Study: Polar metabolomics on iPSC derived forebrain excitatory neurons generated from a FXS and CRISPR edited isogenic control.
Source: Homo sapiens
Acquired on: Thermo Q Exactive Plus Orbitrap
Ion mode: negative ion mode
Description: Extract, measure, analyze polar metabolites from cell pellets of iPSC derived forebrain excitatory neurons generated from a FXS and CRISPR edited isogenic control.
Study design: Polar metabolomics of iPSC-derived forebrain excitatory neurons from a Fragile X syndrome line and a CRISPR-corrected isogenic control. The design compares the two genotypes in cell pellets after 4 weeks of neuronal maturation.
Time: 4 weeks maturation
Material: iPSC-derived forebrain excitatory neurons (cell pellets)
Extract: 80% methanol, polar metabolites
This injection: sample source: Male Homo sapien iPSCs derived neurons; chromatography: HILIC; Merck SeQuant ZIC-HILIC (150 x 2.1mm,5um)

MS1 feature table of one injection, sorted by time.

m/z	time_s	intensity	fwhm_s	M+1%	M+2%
132.867	28	4.6e4	7	-	-
94.037	28	4.3e4	22	-	-
109.051	33	6.3e4	16	-	-
134.894	33	6.2e4	44	-	-
174.086	33	5.5e4	28	-	-
175.098	33	5.4e4	20	-	-
204.052	33	5.1e4	12	-	-
93.019	33	5.0e4	7	-	-
163.050	33	4.6e4	12	-	-
217.109	33	4.4e4	12	-	-
192.041	33	4.0e4	6	-	-
136.998	33	4.0e4	6	-	-
270.100	33	3.6e4	4	-	-
209.067	33	3.1e4	10	-	-
106.036	34	1.1e5	10	-	-
76.987	34	9.7e4	12	-	-
93.027	34	6.5e4	44	-	-
175.025	34	5.3e4	45	-	-
107.031	34	5.0e4	13	-	-
179.093	34	4.6e4	22	-	-
129.045	34	4.6e4	28	-	-
77.013	34	4.5e4	13	-	-
135.044	36	6.2e4	23	-	-
185.154	36	5.7e4	10	-	-
172.957	37	7.4e4	57	-	-
151.039	37	3.4e4	10	-	-
134.059	39	6.6e4	26	-	-
83.032	39	6.2e4	42	-	-
127.014	39	5.3e4	12	-	-
84.044	39	5.1e4	23	-	-
85.039	39	4.6e4	22	-	-
125.054	39	4.6e4	16	-	-
211.081	39	4.5e4	6	-	-
182.056	39	4.4e4	10	-	-
233.068	39	3.9e4	6	-	-
228.100	39	3.7e4	4	-	-
126.055	39	3.6e4	6	-	-
202.109	39	3.5e4	6	-	-
85.998	39	3.5e4	13	-	-
165.018	39	3.2e4	6	-	-
124.014	40	6.5e4	34	-	-
151.014	40	5.3e4	12	-	-
167.045	40	4.3e4	20	-	-
165.030	40	4.0e4	12	-	-
198.041	40	3.9e4	12	-	-
208.062	41	6.0e4	33	-	-
157.086	41	5.3e4	47	-	-
147.075	41	4.9e4	31	-	-
229.092	41	3.1e4	9	-	-
92.974	43	5.5e4	17	-	-
163.025	43	4.7e4	7	-	-
143.070	43	3.5e4	10	-	-
135.044	44	5.1e4	12	-	-
188.046	44	4.9e4	16	-	-
171.030	44	4.8e4	52	-	-
219.052	44	4.2e4	7	-	-
71.012	44	4.1e4	31	-	-
106.036	46	9.0e4	12	-	-
139.006	46	4.3e4	22	-	-
108.027	46	4.0e4	6	-	-
151.039	46	3.5e4	17	-	-
243.063	46	3.1e4	4	-	-
106.043	47	6.7e4	15	-	-
192.041	47	4.1e4	16	-	-
220.101	47	4.1e4	13	-	-
185.070	47	4.0e4	7	-	-
126.055	47	3.6e4	13	-	-
214.092	49	4.3e4	6	-	-
153.066	52	5.2e4	10	-	-
85.003	52	4.3e4	7	-	-
181.072	52	4.2e4	35	-	-
154.025	52	4.1e4	7	-	-
103.029	52	3.8e4	6	-	-
117.020	53	2.2e5	19	-	-
106.044	53	8.3e4	10	-	-
95.979	53	6.0e4	31	-	-
211.097	53	5.7e4	29	-	-
96.968	53	5.5e4	16	-	-
206.068	53	5.4e4	13	-	-
194.056	53	5.0e4	19	-	-
80.010	53	3.3e4	6	-	-
106.036	55	7.8e4	13	-	-
115.039	55	5.5e4	48	-	-
190.081	55	4.7e4	16	-	-
173.065	55	3.9e4	13	-	-
143.070	56	5.0e4	10	-	-
125.054	56	4.2e4	6	-	-
136.998	56	3.9e4	26	-	-
214.092	56	3.9e4	13	-	-
109.051	57	6.1e4	20	-	-
208.062	57	4.5e4	29	-	-
126.066	57	3.8e4	15	-	-
135.044	60	4.8e4	7	-	-
157.086	60	4.4e4	10	-	-
185.154	60	3.9e4	10	-	-
165.018	62	5.0e4	25	-	-
93.019	62	4.4e4	26	-	-
103.029	62	4.0e4	10	-	-
204.052	62	3.8e4	9	-	-
191.118	62	3.7e4	15	-	-
182.963	63	7.3e4	48	-	-
124.039	63	5.0e4	9	-	-
127.014	63	4.6e4	13	-	-
120.043	63	3.2e4	7	-	-
72.008	65	5.8e4	39	-	-
134.059	65	5.4e4	16	-	-
144.043	65	5.2e4	6	-	-
175.025	65	4.9e4	15	-	-
92.974	65	4.7e4	20	-	-
112.984	65	4.5e4	22	-	-
151.014	65	4.2e4	31	-	-
198.041	65	4.1e4	9	-	-
108.027	65	3.7e4	7	-	-
173.065	65	3.7e4	7	-	-
85.003	65	3.7e4	6	-	-
217.092	65	3.4e4	6	-	-
170.072	66	7.8e4	86	-	-
160.087	66	6.1e4	39	-	-
137.939	66	5.8e4	38	-	-
174.049	66	3.9e4	19	-	-
107.038	71	1.5e5	6	-	-
106.036	72	1.1e5	22	-	-
120.032	72	7.8e4	70	-	-
141.020	72	7.1e4	32	-	-
124.059	72	6.9e4	44	-	-
206.068	72	6.5e4	19	-	-
163.050	72	6.4e4	28	-	-
129.045	72	6.1e4	29	-	-
163.025	72	5.9e4	25	-	-
174.086	72	5.8e4	31	-	-
192.089	72	5.4e4	15	-	-
153.066	72	5.4e4	28	-	-
112.003	72	5.4e4	47	-	-
226.093	72	5.1e4	13	-	-
188.065	72	4.9e4	10	-	-
211.081	72	4.9e4	12	-	-
192.041	72	4.7e4	13	-	-
178.025	72	4.6e4	26	-	-
221.068	72	4.4e4	15	-	-
106.075	72	4.1e4	13	-	-
243.064	72	3.4e4	6	-	-
247.095	72	3.3e4	7	-	-
225.053	72	3.2e4	4	-	-
107.060	74	6.0e4	29	-	-
173.065	74	5.0e4	7	-	-
93.019	74	3.9e4	12	-	-
96.019	74	3.4e4	7	-	-
145.059	75	5.1e4	25	-	-
178.081	75	4.8e4	10	-	-
94.037	75	4.5e4	6	-	-
197.046	75	4.2e4	15	-	-
153.041	75	4.0e4	9	-	-
251.069	75	3.2e4	4	-	-
117.928	76	7.0e4	35	-	-
122.966	76	6.3e4	45	-	-
211.098	76	4.7e4	13	-	-
112.998	76	3.4e4	13	-	-
268.925	76	3.3e4	42	-	-
151.039	78	4.1e4	12	-	-
195.052	78	4.0e4	6	-	-
254.076	78	3.7e4	4	-	-
121.029	79	1.7e5	15	-	-
85.003	79	4.6e4	9	-	-
248.973	79	4.5e4	19	-	-
170.996	81	1.0e5	108	-	-
220.101	81	5.1e4	4	-	-
166.017	81	4.3e4	17	-	-
236.078	81	3.4e4	4	-	-
185.154	82	3.7e4	15	-	-
84.044	84	6.2e4	22	-	-
165.018	84	5.7e4	16	-	-
167.107	84	3.4e4	6	-	-
147.075	84	3.3e4	6	-	-
192.041	85	4.5e4	6	-	-
215.068	87	8.5e4	54	-	-
139.014	87	8.3e4	90	-	-
164.071	87	7.9e4	76	-	-
149.071	87	7.8e4	73	-	-
110.071	87	6.7e4	83	-	-
179.093	87	6.6e4	35	-	-
206.068	87	6.4e4	6	-	-
174.030	87	6.3e4	85	-	-
186.067	87	6.1e4	36	-	-
188.046	87	5.6e4	22	-	-
204.052	87	5.6e4	29	-	-
214.092	87	5.2e4	19	-	-
157.086	87	5.0e4	41	-	-
108.027	87	4.8e4	17	-	-
151.014	87	4.8e4	13	-	-
85.998	87	4.7e4	13	-	-
163.050	87	4.2e4	17	-	-
232.120	87	4.0e4	6	-	-
211.062	87	4.0e4	6	-	-
185.070	87	4.0e4	7	-	-
160.014	87	3.6e4	12	-	-
236.079	87	3.0e4	4	-	-
155.045	88	8.0e4	39	-	-
125.071	88	6.8e4	52	-	-
201.041	88	5.6e4	83	-	-
148.014	88	5.6e4	26	-	-
219.052	88	5.5e4	6	-	-
188.065	88	4.8e4	6	-	-
94.037	88	4.7e4	28	-	-
71.012	88	4.7e4	17	-	-
136.998	88	4.7e4	32	-	-
130.929	88	4.4e4	10	-	-
228.100	88	4.4e4	7	-	-
245.079	88	4.2e4	6	-	-
223.083	88	3.4e4	4	-	-
255.064	88	3.2e4	4	-	-
262.095	88	3.1e4	4	-	-
121.029	90	1.8e5	9	-	-
96.968	90	6.0e4	34	-	-
95.979	90	4.2e4	12	-	-
135.044	92	6.9e4	41	-	-
168.041	94	8.2e4	64	-	-
124.014	94	7.6e4	20	-	-
124.059	94	7.4e4	16	-	-
109.051	94	7.2e4	23	-	-
164.057	94	7.1e4	67	-	-
123.038	94	6.6e4	15	-	-
112.003	94	5.3e4	22	-	-
85.039	94	5.3e4	17	-	-
103.029	94	5.1e4	13	-	-
283.132	94	4.5e4	6	-	-
106.004	94	4.4e4	23	-	-
147.019	94	4.2e4	7	-	-
238.093	94	4.2e4	7	-	-
298.106	94	3.1e4	15	-	-
228.932	94	9.5e4	103	-	-
106.043	95	1.1e5	15	-	-
106.048	95	9.9e4	57	-	-
220.084	95	8.4e4	9	-	-
115.003	95	8.3e4	112	-	-
175.025	95	8.3e4	25	-	-
141.020	95	6.7e4	12	-	-
83.032	95	5.9e4	28	-	-
137.940	95	5.4e4	36	-	-
124.039	95	5.3e4	41	-	-
165.018	95	5.2e4	17	-	-
185.057	95	5.2e4	10	-	-
167.045	95	4.5e4	6	-	-
217.109	95	4.4e4	7	-	-
154.025	95	3.9e4	9	-	-
233.104	95	3.2e4	10	-	-
106.036	97	1.0e5	16	-	-
107.060	97	5.7e4	13	-	-
107.037	98	1.9e5	4	-	-
76.987	98	9.2e4	17	-	-
206.068	98	7.0e4	13	-	-
139.061	98	6.8e4	70	-	-
171.030	98	6.2e4	34	-	-
190.081	98	6.0e4	38	-	-
208.062	98	5.8e4	20	-	-
125.054	98	5.7e4	12	-	-
174.086	98	5.6e4	17	-	-
221.104	98	5.4e4	17	-	-
198.041	98	5.3e4	28	-	-
153.066	98	5.3e4	10	-	-
192.041	98	5.2e4	16	-	-
194.056	98	5.1e4	29	-	-
166.017	98	4.8e4	15	-	-
203.076	98	4.7e4	7	-	-
109.998	98	4.2e4	7	-	-
188.939	98	3.7e4	9	-	-
266.080	98	3.4e4	4	-	-
227.057	98	3.1e4	6	-	-
96.019	98	3.1e4	6	-	-
73.016	100	8.9e4	41	-	-
121.003	100	8.5e4	35	-	-
186.041	100	7.7e4	22	-	-
215.105	100	7.6e4	23	-	-
147.075	100	6.9e4	17	-	-
257.079	100	6.4e4	4	-	-
163.069	100	5.9e4	25	-	-
175.098	100	5.9e4	16	-	-
127.014	100	5.8e4	28	-	-
72.008	100	5.8e4	22	-	-
168.077	100	5.4e4	32	-	-
162.041	100	5.0e4	26	-	-
151.014	100	4.8e4	13	-	-
85.003	100	4.8e4	15	-	-
185.070	100	4.4e4	7	-	-
214.092	100	4.3e4	10	-	-
77.013	100	4.3e4	10	-	-
148.087	100	3.9e4	7	-	-
126.066	100	3.8e4	6	-	-
220.101	101	4.6e4	4	-	-
103.998	101	4.2e4	6	-	-
143.070	101	3.8e4	10	-	-
115.039	103	5.7e4	13	-	-
130.929	103	4.8e4	15	-	-
71.012	103	4.2e4	7	-	-
95.979	104	4.5e4	9	-	-
80.010	104	3.4e4	6	-	-
194.056	107	3.6e4	6	-	-
99.925	107	3.2e4	6	-	-
747.520	110	1.3e5	9	-	-
465.305	110	5.0e4	6	33	-
491.484	110	3.1e4	7	-	-
808.515	111	1.5e5	6	42	-
834.531	111	1.2e5	7	-	-
860.543	111	1.2e5	6	71	-
134.894	111	1.1e5	17	-	-
859.535	111	1.1e5	7	-	-
862.561	111	8.4e4	6	-	-
244.120	111	7.2e4	5	-	-
493.500	111	7.1e4	9	-	-
394.271	111	7.0e4	7	-	-
120.032	111	7.0e4	13	-	-
145.059	111	6.3e4	10	-	-
273.111	111	5.7e4	3	-	-
323.189	111	4.9e4	16	-	-
285.111	111	4.6e4	3	-	-
465.468	111	4.5e4	9	-	-
418.777	112	2.3e5	7	48	-
417.769	112	1.6e5	7	38	-
489.278	112	8.6e4	10	33	-
451.453	112	8.3e4	9	44	-
397.226	112	5.5e4	9	-	-
381.374	112	4.8e4	10	-	-
410.409	112	3.3e4	10	-	-
857.520	113	1.8e5	7	58	-
405.769	113	1.2e5	5	61	-
211.097	113	9.3e4	32	-	-
913.582	113	8.2e4	6	-	-
367.358	113	8.2e4	10	-	-
341.270	113	6.7e4	10	-	-
379.753	113	6.4e4	7	71	-
337.206	113	6.1e4	9	-	-
547.283	113	5.7e4	7	-	-
407.390	113	5.5e4	7	-	-
255.088	113	5.2e4	4	-	-
395.390	113	5.1e4	10	-	-
479.484	113	5.0e4	7	-	-
437.437	113	4.9e4	6	-	-
235.134	113	4.8e4	10	-	-
353.215	113	4.7e4	10	-	-
423.421	113	4.6e4	7	-	-
243.088	113	4.5e4	9	-	-
321.211	113	4.3e4	10	-	-
577.448	113	4.0e4	11	-	-
333.171	113	2.2e5	9	23	-
564.345	113	1.6e5	10	-	-
317.139	113	1.6e5	8	-	-
404.761	113	1.5e5	9	51	-
393.769	113	1.5e5	7	-	-
291.200	113	1.2e5	11	-	-
392.761	113	7.9e4	8	53	-
479.375	113	6.3e4	9	36	-
535.546	113	5.5e4	7	-	-
507.369	113	5.3e4	9	-	-
435.206	113	5.0e4	7	-	-
381.232	113	4.6e4	9	-	-
437.221	113	4.1e4	10	-	-
577.593	113	3.1e4	7	-	-
776.561	114	1.6e5	10	-	-
369.301	114	1.4e5	7	25	-
714.509	114	1.2e5	9	-	-
133.065	114	1.1e5	100	-	-
740.524	114	7.9e4	7	-	-
429.374	114	7.8e4	10	-	-
305.216	114	5.3e4	10	-	-
561.453	114	5.1e4	10	-	-
313.275	114	4.3e4	10	-	-
329.249	114	4.1e4	16	-	-
337.185	114	4.1e4	3	-	-
353.342	114	3.6e4	7	-	-
353.200	115	1.1e5	10	-	-
309.153	115	5.9e4	7	-	-
309.280	115	5.4e4	7	-	-
565.448	115	5.4e4	10	-	-
534.490	115	5.0e4	10	-	-
508.473	115	4.8e4	6	-	-
540.272	115	4.6e4	10	-	-
307.157	115	4.4e4	14	-	-
563.432	115	3.9e4	9	-	-
550.522	115	3.5e4	6	-	-
165.040	116	2.2e5	14	-	-
742.541	116	2.1e5	19	52	-
738.510	116	1.5e5	11	-	-
239.060	116	1.5e5	10	-	-
223.028	116	1.2e5	7	-	-
543.442	116	1.1e5	9	43	-
409.405	116	1.1e5	9	-	-
279.127	116	9.0e4	7	-	-
238.085	116	7.9e4	7	-	-
325.148	116	7.9e4	4	-	-
296.126	116	7.0e4	7	-	-
565.349	116	6.3e4	9	-	-
323.169	116	5.7e4	7	-	-
367.286	116	5.0e4	9	-	-
321.173	116	4.9e4	4	-	-
231.088	116	4.7e4	4	-	-
279.161	116	2.2e5	10	19	-
596.335	116	1.6e5	10	38	-
580.340	116	1.5e5	11	53	-
277.185	116	1.4e5	10	-	-
473.400	116	1.4e5	9	24	-
535.522	116	1.3e5	9	26	-
